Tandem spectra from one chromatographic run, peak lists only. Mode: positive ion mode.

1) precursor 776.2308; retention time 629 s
(149.0447 827)
(167.0541 674)
(184.0735 4787)
(223.0636 3637)
(224.0666 754)
(225.0429 1230)
(281.0516 1230)
(285.0117 1687)
(286.0116 657)
(297.0814 1131)
(299.0618 5292)
(300.0609 1236)
(301.0571 707)
(341.0165 911)
(355.0698 9999)
(356.0724 3286)
(357.0696 2118)
(359.0276 4504)
(360.0266 1117)
(361.0244 1211)
(371.1011 3283)
(372.1028 867)
(373.1000 631)
(429.0892 1371)
(430.0854 1433)
(431.0871 776)
(445.1131 939)
(601.5224 870)

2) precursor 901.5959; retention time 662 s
(87.0444 362)
(95.0873 331)
(157.1190 372)
(475.2882 320)
(533.3307 418)
(591.3654 619)
(601.5176 268)
(649.4227 303)
(897.7437 362)
(898.7020 299)
(898.7568 386)
(898.8632 292)
(899.1268 362)
(899.6187 435)
(899.7552 428)
(901.5944 9999)

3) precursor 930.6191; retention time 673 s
(200.1206 318)
(475.2840 450)
(591.3686 258)
(649.4066 450)
(650.4161 327)
(707.4565 315)
(765.4859 258)
(928.1415 302)
(928.6543 472)
(930.6178 9999)

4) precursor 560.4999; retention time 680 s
(559.3853 474)
(559.5129 1345)
(560.5009 9999)

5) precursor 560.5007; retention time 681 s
(559.3942 537)
(559.5147 956)
(560.5010 9999)
(560.5750 514)

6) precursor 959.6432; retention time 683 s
(200.1179 228)
(417.2458 228)
(475.2815 375)
(533.3315 356)
(603.5509 231)
(649.4073 652)
(707.4465 260)
(823.5399 243)
(939.6209 231)
(957.1443 316)
(957.6420 339)
(959.6387 9999)

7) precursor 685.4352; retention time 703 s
(683.4507 125)
(685.4353 9999)

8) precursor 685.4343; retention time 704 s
(685.4356 9999)

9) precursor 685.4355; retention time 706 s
(685.4351 9999)

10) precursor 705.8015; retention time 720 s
(641.5099 1214)
(690.1210 1067)
(690.4609 648)
(690.8042 578)
(705.7968 9999)

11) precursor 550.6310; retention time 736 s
(256.2535 497)
(550.6270 9999)

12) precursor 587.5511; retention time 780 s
(587.5502 9999)

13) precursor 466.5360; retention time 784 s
(464.5146 555)
(466.5359 9999)

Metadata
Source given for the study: food metagenome
MS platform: maXis
Material: Duck_cooked_NS_as_to_skin_eaten
Food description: duck
Extract: ethanol
Method: C18 RP-UHPLC, positive mode LC-MS/MS, Bruker maXis Impact
Study: GFOP - Food - Plate22 grain complex
